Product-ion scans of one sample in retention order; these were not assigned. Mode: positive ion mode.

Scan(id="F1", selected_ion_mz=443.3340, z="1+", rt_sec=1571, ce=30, ions=[(443.3348, 999), (237.1902, 126), (139.0227, 120), (256.7128, 111)])

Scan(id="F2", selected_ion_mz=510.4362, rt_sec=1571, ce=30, ions=[(190.9402, 999), (175.5091, 986), (393.2019, 865), (69.4516, 858), (63.5091, 797), (157.3970, 777)])

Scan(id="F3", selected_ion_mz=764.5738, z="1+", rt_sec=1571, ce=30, ions=[(102.1275, 999), (198.9060, 37), (615.7742, 37), (322.7813, 36), (229.2263, 32)])

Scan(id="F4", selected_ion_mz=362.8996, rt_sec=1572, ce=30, ions=[(107.9668, 999), (99.8898, 336), (190.1476, 336), (279.1083, 331)])

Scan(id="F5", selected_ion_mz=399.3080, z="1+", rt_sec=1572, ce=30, ions=[(399.3070, 999), (93.1249, 270), (279.3207, 255), (241.1454, 251)])

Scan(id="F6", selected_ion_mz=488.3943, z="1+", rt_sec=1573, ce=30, ions=[(59.4589, 999), (287.9089, 998), (87.0440, 979), (101.7483, 924), (84.6944, 917), (53.4275, 822)])

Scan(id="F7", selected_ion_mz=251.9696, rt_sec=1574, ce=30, ions=[(102.1276, 999), (161.8365, 247), (98.5212, 246), (120.3464, 236)])

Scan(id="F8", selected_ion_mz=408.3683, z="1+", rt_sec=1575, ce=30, ions=[(76.7781, 999), (165.7680, 949), (57.5224, 822), (80.4432, 789), (163.5146, 784), (96.2219, 723), (69.5886, 717)])

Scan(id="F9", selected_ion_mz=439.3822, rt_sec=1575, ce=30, ions=[(375.3023, 999), (236.6524, 997), (133.0862, 992), (108.5369, 990)])

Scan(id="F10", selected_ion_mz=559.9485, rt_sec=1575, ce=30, ions=[(525.8937, 999), (543.9045, 960), (194.1445, 567), (74.0270, 529)])

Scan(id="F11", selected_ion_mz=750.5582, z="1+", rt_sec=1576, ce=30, ions=[(88.1120, 999)])

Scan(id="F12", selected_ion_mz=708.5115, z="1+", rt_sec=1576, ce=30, ions=[(495.2678, 999), (551.3306, 734), (607.3950, 500), (310.0531, 367), (445.5367, 325), (438.9604, 293)])

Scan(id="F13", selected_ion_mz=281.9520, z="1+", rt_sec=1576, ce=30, ions=[(104.9920, 999), (112.8701, 592), (73.0665, 570), (182.6216, 556), (153.5391, 499), (150.7131, 497), (133.7096, 479), (92.1574, 444)])

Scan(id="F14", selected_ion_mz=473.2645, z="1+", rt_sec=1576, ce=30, ions=[(59.0602, 999), (79.7354, 217), (125.7128, 195), (217.3100, 194), (91.6208, 194), (70.1616, 190), (87.8218, 185), (70.6306, 169), (102.4076, 168)])

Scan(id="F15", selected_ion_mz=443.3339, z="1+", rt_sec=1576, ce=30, ions=[(443.3342, 999), (59.0603, 126), (422.1352, 124), (75.2879, 117)])

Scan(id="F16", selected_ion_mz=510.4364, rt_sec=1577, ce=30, ions=[(133.0868, 999), (228.2060, 921), (123.6786, 850), (100.2818, 842), (90.1936, 824), (87.8172, 823)])

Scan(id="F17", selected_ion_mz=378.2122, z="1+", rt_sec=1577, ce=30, ions=[(230.3943, 999), (70.0210, 868), (57.5627, 865), (84.8291, 823), (173.8600, 820), (51.7570, 788), (92.8330, 763), (94.8009, 763), (90.4874, 739)])

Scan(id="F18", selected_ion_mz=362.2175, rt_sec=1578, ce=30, ions=[(75.5931, 999), (142.2883, 897), (102.0961, 890), (313.7061, 834), (71.4538, 817), (114.5853, 773)])

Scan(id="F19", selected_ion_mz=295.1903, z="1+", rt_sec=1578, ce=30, ions=[(137.3125, 999), (56.6543, 910), (68.9884, 858), (50.3743, 835), (81.5360, 834), (59.1405, 829), (158.8454, 794)])

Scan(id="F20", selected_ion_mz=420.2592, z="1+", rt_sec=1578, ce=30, ions=[(323.3728, 999), (68.1717, 988), (80.1879, 987), (200.7276, 910), (68.2391, 885)])

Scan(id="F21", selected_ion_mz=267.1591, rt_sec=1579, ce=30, ions=[(156.9202, 999), (178.9169, 915), (73.9743, 899), (113.0038, 898)])

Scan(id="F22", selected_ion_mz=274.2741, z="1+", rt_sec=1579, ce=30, ions=[(274.2743, 999), (107.9671, 507), (217.1682, 449), (96.0316, 368)])

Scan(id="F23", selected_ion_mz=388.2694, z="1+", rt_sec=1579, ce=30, ions=[(88.1120, 999), (161.5856, 284), (83.7781, 244), (146.8375, 242), (217.3442, 225), (246.6467, 220), (305.3602, 207)])

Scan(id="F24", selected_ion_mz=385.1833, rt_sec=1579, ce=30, ions=[(109.0649, 999), (97.0646, 916), (88.1121, 494), (69.0980, 436), (72.9929, 368), (59.0484, 357), (71.9759, 353)])

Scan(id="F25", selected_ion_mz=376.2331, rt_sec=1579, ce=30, ions=[(88.1121, 999), (178.8076, 467), (63.9841, 414), (255.9244, 399)])

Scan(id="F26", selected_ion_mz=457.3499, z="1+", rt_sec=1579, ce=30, ions=[(457.3529, 999), (59.0604, 203), (101.9490, 127), (280.2253, 120)])

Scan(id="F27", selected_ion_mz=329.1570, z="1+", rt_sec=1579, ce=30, ions=[(101.3212, 999), (227.1673, 979), (122.4971, 948), (84.7738, 875), (199.2394, 822), (73.6993, 800), (264.7576, 781)])

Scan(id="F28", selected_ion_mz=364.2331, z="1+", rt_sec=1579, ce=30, ions=[(104.9920, 999), (51.9489, 145), (270.1566, 109), (67.0729, 104)])

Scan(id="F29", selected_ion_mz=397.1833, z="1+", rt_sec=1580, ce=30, ions=[(116.5341, 999), (67.3203, 977), (77.2170, 865), (158.0534, 840), (51.2539, 790), (67.6275, 779)])

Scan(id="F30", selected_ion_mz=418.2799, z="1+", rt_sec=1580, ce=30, ions=[(88.1120, 999), (74.0961, 516), (415.4204, 371), (147.1527, 347), (113.8850, 346), (53.9878, 323)])

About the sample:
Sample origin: Caenorhabditis elegans
Acquired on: Thermo Orbitrap ID-X Tribrid
Medium: NGM plates with OP50, 51 mM NaCl
Time: day 1 adult
Genotype: osm-8(dr170) mutant
Method: positive mode lipidomics, C18
Material: whole worms (day 1 adults)
Sample: sample source: C.Elegans tissue
Study: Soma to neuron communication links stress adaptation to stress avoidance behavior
